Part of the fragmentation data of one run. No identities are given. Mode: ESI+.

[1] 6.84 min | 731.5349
89.0592 49
133.0852 57
255.2313 999
256.2348 175
713.5046 61
731.5353 192

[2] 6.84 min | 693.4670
691.4617 999
693.4672 103

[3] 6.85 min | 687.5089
89.0595 47
133.0848 59
255.2310 999
256.2346 170
669.4786 146
670.4827 54
687.5090 304

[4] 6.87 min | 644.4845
89.0593 43
133.0851 47
255.2314 999
256.2347 182
625.4528 117
626.4557 42
642.4792 441

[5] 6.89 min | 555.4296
255.2311 999
256.2344 183
537.3996 165
538.4042 53
555.4294 70

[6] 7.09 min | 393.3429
81.0675 60
85.1025 58
147.1190 94
148.1076 51
239.1693 54
283.2513 49
307.3105 350
391.2870 85
391.3416 76
393.3472 999

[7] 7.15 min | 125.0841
83.0600 168
84.0382 206
84.0584 198
125.0815 999

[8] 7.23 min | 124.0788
83.0584 900
107.9793 999

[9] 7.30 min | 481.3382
89.0597 181
133.0862 252
177.1106 140
199.1250 46
221.1373 76
283.2617 999
284.2664 194
479.3283 56

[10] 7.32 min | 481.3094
89.0591 153
133.0848 174
177.1114 105
239.2365 36
283.2622 735
284.2651 137
481.3067 999

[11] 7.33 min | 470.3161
89.0588 104
123.1150 61
133.0836 96
177.1098 71
210.1174 54
239.2345 92
283.2626 999
284.2661 141
470.3181 108

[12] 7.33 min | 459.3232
87.0430 42
89.0598 270
133.0844 247
177.1105 111
221.1346 46
239.2387 59
283.2621 999
284.2664 270

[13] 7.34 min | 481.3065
89.0591 68
133.0855 75
177.1116 38
239.2361 20
283.2624 388
284.2653 76
479.3279 22
481.3058 999

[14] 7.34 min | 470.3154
89.0586 92
239.2350 51
283.2631 999
284.2666 255
470.3184 44

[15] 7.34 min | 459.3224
89.0595 251
133.0856 243
177.1116 135
221.1381 125
283.2628 999
284.2656 216

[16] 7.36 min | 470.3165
83.0864 40
89.0575 136
163.1461 42
177.1104 65
239.2348 106
283.2628 999
284.2730 157
285.2726 48
351.2056 47
470.3108 116

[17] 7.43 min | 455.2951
97.0997 60
121.0656 52
143.1058 49
257.2380 55
333.3309 100
370.8793 67
400.7975 71
453.2759 48
453.3838 476
455.2982 999

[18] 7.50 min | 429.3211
87.0405 55
95.0839 79
138.8659 53
165.0891 118
191.0970 68
283.2631 999
284.2669 213
307.3115 130
427.3655 244
429.3263 525

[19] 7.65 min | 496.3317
89.0608 98
102.0683 113
133.0876 153
135.1172 92
177.1099 117
283.2645 122
485.3386 192
493.8641 141
494.5639 247
496.3315 999

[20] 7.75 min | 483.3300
481.2491 54
481.3497 999
483.3314 251

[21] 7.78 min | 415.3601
151.0744 999
152.0550 57
152.0781 95
176.0835 47
191.1058 215
205.1200 117
309.2781 83
415.3640 51

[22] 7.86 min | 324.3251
100.0772 250
267.2636 77
285.2958 52
321.3162 58
322.3280 145
324.3244 999

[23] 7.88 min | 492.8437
89.0577 239
133.0845 233
177.1115 84
311.2939 999
312.2953 93

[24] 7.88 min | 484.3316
89.0596 72
95.0835 45
133.0841 77
267.2696 97
311.2937 999
312.2969 211

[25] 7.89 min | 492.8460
89.0606 167
95.0850 41
133.0840 178
155.0971 42
221.1388 65
311.2936 999
312.2976 154

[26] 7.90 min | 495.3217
81.0766 24
89.0588 46
133.0840 65
134.0876 26
177.1155 28
195.1136 25
311.2924 350
312.2991 56
317.3178 29
495.3241 999

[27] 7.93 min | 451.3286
89.0589 147
121.0640 152
133.0850 417
267.2739 105
295.8575 83
311.2946 999
312.3005 201
333.3260 123
397.2418 83
449.4159 116

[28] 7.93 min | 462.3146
89.0550 44
97.1028 47
109.1003 58
124.1271 47
195.1183 69
225.0249 48
267.2768 60
283.2622 999
284.2637 233
311.2946 591

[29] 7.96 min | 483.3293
123.0881 76
173.1561 150
228.2041 89
257.2180 87
338.3459 99
464.2475 76
480.5125 82
480.5527 290
481.2567 82
483.3349 999

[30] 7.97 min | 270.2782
238.2624 67
270.2805 999

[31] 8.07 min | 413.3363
81.0572 97
109.1022 271
147.1126 94
158.1141 113
200.9501 103
221.2290 100
253.1977 139
311.2901 200
397.3472 230
413.3402 999

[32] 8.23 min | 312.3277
113.1041 27
113.1264 27
161.1342 35
177.1253 21
237.0973 19
269.1494 26
277.1830 28
310.2751 26
310.3094 43
312.3272 999

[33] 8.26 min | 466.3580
89.0594 891
117.0755 445
121.0598 409
133.0862 927
142.0918 397
164.1055 445
221.1371 385
227.1985 542
340.2076 999
355.2413 553

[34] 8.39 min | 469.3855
126.0240 94
149.1305 99
189.1567 155
285.0515 88
331.3397 86
421.3738 91
466.5372 999
467.2546 135
467.4019 177
467.5400 461

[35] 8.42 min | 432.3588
98.9854 369
116.9911 118
151.0764 205
164.0824 207
189.0896 228
191.1037 999
192.1105 157
325.3018 125
415.3573 129
432.3565 724

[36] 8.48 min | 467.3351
79.0537 24
81.0700 30
126.0179 32
191.0819 32
196.1225 27
227.2081 43
248.1025 36
446.3294 27
464.3226 33
467.3361 999

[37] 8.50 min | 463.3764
89.0609 599
133.0807 251
195.1224 354
266.2911 245
311.2972 999
312.3013 509
403.3679 290
446.3810 271
447.3980 748
448.4014 535

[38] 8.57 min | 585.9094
86.0588 180
115.1081 236
117.0901 432
135.1126 167
144.1013 128
173.1552 189
175.1361 254
199.1693 133
227.1985 999
585.9113 263

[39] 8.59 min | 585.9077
81.0304 222
101.0972 220
115.0740 216
115.1101 284
117.0902 504
173.1526 227
175.1298 308
227.2005 999
233.1757 242
585.9042 593

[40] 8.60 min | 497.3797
98.9843 59
129.1040 25
151.1514 24
284.7948 25
344.1025 21
439.3628 22
471.1436 29
494.5667 359
495.5590 169
497.3806 999

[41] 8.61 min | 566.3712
227.1991 117
228.2048 31
261.2488 25
282.2783 78
310.3093 70
311.2954 44
337.2769 32
563.9025 26
564.3878 50
566.3749 999

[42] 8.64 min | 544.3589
137.1318 37
175.1311 37
215.1050 37
215.1452 59
227.1996 253
255.2227 45
284.2686 37
311.3001 36
541.4455 41
544.3611 999

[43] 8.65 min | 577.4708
109.0996 62
133.0856 123
199.1677 241
227.1995 171
311.2991 59
339.3250 999
340.3294 293
539.4407 66
557.4547 84
561.4930 56

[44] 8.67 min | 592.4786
117.0898 166
171.1397 94
173.1530 78
175.1322 85
199.1681 962
200.1723 154
227.2006 999
228.2037 183
311.2940 121
592.4772 532

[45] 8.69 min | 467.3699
105.0694 50
176.1331 72
201.1294 52
209.0829 61
227.1911 74
228.0215 54
347.3443 63
465.3595 59
465.4394 56
467.3723 999

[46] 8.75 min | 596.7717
81.0673 351
86.0604 351
117.0896 999
160.1286 401
177.1127 345
186.1224 364
215.1318 389
227.1966 604
233.1695 604
310.3108 950

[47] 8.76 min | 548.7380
117.0893 808
118.0954 275
146.1084 325
171.1398 406
175.1309 999
199.1644 453
204.1564 255
227.1975 245
233.1766 402
255.2332 261

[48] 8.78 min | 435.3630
98.9838 999
116.9936 156
197.0099 42
267.1696 52

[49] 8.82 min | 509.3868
93.0716 100
102.0927 115
117.0959 94
215.1777 109
227.2010 130
228.2040 91
229.1150 112
311.2965 103
447.4176 87
509.3870 999

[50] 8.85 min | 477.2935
97.0979 68
98.9833 999
116.9906 76
253.0448 145
267.1722 262
364.0510 83
421.2276 120
431.3691 72
435.3567 328
436.3637 105

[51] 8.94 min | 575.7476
99.0777 231
117.0902 999
135.1006 139
175.1322 400
215.1435 252
233.1792 353
244.1614 231
273.1905 145
279.2269 270
559.4788 341

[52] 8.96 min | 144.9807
87.0201 48
104.0451 100
121.9401 41
121.9651 999
131.9592 133
144.9792 314

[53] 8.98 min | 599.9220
81.0288 159
87.0423 181
177.1113 227
227.2000 758
255.2317 999
256.2288 244
261.8441 156
597.4334 266
597.4672 344
599.9210 393

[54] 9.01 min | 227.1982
97.1019 80
121.1003 84
123.1039 59
184.0238 61
202.9564 52
227.1974 999

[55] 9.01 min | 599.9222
87.0450 393
149.1324 176
155.1815 181
159.0989 243
227.1993 781
255.2298 999
283.2659 176
333.9903 176
450.4255 197
599.9196 310

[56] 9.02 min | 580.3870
98.9863 37
99.0799 43
117.0891 105
227.2002 128
255.2311 99
256.2351 49
282.2809 42
577.9102 97
578.4200 86
580.3901 999

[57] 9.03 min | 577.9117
81.0308 439
117.0893 999
175.1260 278
186.1227 278
227.1952 344
263.2321 304
282.2810 417
324.2920 322
561.4883 318
575.4153 326

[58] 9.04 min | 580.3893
227.1965 82
233.1736 39
255.1543 38
255.2304 64
282.2724 41
299.2631 36
561.4765 39
577.9147 53
578.3975 45
580.3895 999

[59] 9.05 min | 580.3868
186.1186 76
215.1446 65
227.2005 96
255.2312 87
277.2142 84
279.2320 108
281.2438 65
577.9079 129
578.4119 63
580.3902 999

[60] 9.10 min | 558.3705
87.0471 119
124.0867 408
125.0751 108
126.0643 92
255.2303 152
264.2633 94
279.2336 106
432.3565 94
537.4716 64
558.3730 999

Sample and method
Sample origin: Homo sapiens
MS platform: maXis impact HD
Sample: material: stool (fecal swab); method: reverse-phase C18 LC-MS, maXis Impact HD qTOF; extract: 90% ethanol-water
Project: American Gut Phase 1 - Metabolomics
Accession: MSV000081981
